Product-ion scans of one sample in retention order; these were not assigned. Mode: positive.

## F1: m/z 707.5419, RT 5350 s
strong (>30%): 184.0740
medium (5-30%): 185.1069 186.1141 437.5244 553.5678 583.5976 592.4641 612.3407 620.5142 689.5618

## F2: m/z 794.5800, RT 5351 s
strong (>30%): 184.0022 521.5519 523.4821 549.5137 653.6821 735.6204
medium (5-30%): 457.2836 495.5197 777.0171 777.7374

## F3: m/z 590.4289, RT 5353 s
strong (>30%): 573.5258
medium (5-30%): 291.2466 473.4392 530.3733 531.3386 572.7679
weak (<5%): 323.2755 449.4830 568.1184 582.3239

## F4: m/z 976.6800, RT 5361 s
strong (>30%): 845.4485 859.5214 868.1671 892.6599
medium (5-30%): 348.2465 631.6154 647.5349 698.4452 801.6322 894.6758

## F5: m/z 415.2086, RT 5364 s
strong (>30%): 119.0523
medium (5-30%): 126.9800 279.1039 295.0279 397.3725
weak (<5%): 91.1087 133.0655 145.1173 247.0531 277.2090

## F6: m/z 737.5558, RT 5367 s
strong (>30%): 263.2513 719.7747
medium (5-30%): 471.3587 475.1627 519.3292 591.7264 653.5039 663.3985 702.6077 720.6937

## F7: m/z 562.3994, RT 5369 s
strong (>30%): 544.4761
medium (5-30%): 279.2232 280.2859 420.5041 427.0351 478.5444 485.1995 502.1165 545.4252 554.0977

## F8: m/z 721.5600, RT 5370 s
strong (>30%): 184.0415 595.3779 606.5330
medium (5-30%): 596.2444 597.5819 661.5159 689.2373 704.1241 704.7596 709.8593

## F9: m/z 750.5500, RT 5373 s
strong (>30%): 364.2383 387.2802 390.2526 732.6236
medium (5-30%): 359.2954 361.3223 365.3931 392.3144 609.6047 626.6540

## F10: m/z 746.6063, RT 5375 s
strong (>30%): 184.0954 605.5626
medium (5-30%): 649.6608 703.4250 728.7082
weak (<5%): 583.5891 606.5463 660.3330 704.5117 729.5010

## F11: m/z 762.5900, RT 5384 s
strong (>30%): 183.9868
medium (5-30%): 185.0750 186.0954 577.5879
weak (<5%): 385.3338 475.2363 621.5134 719.4814 744.8674 745.6523

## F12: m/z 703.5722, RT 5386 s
strong (>30%): 184.0071
medium (5-30%): 364.2607 365.2981 685.6403
weak (<5%): 185.0164 356.3117 372.3568 567.3345

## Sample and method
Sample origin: Homo sapiens
Instrument: LTQ Orbitrap Velos
Preparation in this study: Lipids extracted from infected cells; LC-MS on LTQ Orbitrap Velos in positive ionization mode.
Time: 0 h post-infection
Material: cells
Treatment: mock infection
Dose: MOI 5
Method: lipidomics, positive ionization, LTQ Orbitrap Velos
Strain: 2B4
Dataset: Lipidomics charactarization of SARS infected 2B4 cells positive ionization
